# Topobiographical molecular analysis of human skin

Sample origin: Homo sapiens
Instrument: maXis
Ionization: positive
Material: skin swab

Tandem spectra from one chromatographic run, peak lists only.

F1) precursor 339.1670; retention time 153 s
m/z, intensità
101.041, 1167
103.019, 1811
145.066, 9999
146.069, 1811
147.046, 3847
189.091, 6869
191.072, 1556
233.119, 3039
321.170, 1197
337.102, 9999

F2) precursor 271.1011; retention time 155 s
m/z, intensità
103.056, 7628
123.080, 7104
141.072, 7894
152.057, 9470
153.049, 7366
201.057, 7628
223.094, 6842
247.020, 8947
255.126, 7104
269.128, 9999

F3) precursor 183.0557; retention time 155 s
m/z, intensità
95.048, 1433
123.043, 9999
124.047, 863
125.023, 753
125.055, 478
140.045, 3039
154.062, 569
155.069, 7509
156.073, 597
170.054, 679

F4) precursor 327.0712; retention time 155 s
m/z, intensità
147.043, 2770
163.038, 2598
175.036, 9999
176.041, 1732
177.045, 2208
205.046, 1689
217.044, 2339
285.277, 3421
325.127, 1862
325.159, 3291

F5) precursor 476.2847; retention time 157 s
m/z, intensità
133.084, 2174
177.109, 2387
221.134, 1374
265.161, 975
309.191, 653
371.221, 682
391.115, 682
459.278, 9999
460.280, 3342
461.280, 702

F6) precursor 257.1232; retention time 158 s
m/z, intensità
95.085, 4727
103.074, 5456
105.035, 5456
111.078, 9999
119.087, 4910
133.081, 8725
163.074, 6726
181.124, 5456
212.068, 4727
240.141, 4727

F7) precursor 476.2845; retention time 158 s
m/z, intensità
131.073, 1081
133.084, 2536
134.084, 1268
177.110, 3784
221.137, 1933
265.158, 1185
353.218, 831
459.279, 9999
460.280, 2099
461.276, 873

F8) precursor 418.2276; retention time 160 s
m/z, intensità
103.020, 1047
145.066, 2375
147.045, 5956
189.092, 1824
191.072, 2724
233.118, 786
235.098, 1678
277.143, 953
365.197, 9999
366.200, 2178

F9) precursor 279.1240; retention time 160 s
m/z, intensità
115.051, 2529
128.060, 2810
145.062, 1687
155.058, 1847
165.068, 1486
199.073, 3211
211.074, 9999
225.090, 4335
237.088, 5861
267.086, 1807

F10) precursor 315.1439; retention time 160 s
m/z, intensità
105.032, 2259
149.058, 9999
211.074, 2866
225.089, 2524
237.091, 1692
241.083, 1111
279.135, 8520
280.140, 2146
297.146, 1073
298.150, 808

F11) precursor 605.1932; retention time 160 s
m/z, intensità
189.054, 4020
267.124, 3917
271.058, 2679
281.095, 3196
291.109, 2474
365.132, 9999
366.132, 3506
375.059, 2578
405.181, 5359
528.141, 2886

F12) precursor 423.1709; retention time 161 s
m/z, intensità
160.062, 5202
173.067, 3200
181.075, 3467
189.061, 3600
243.093, 3200
249.134, 3733
290.070, 3467
290.160, 9999
319.069, 3200
349.096, 3200
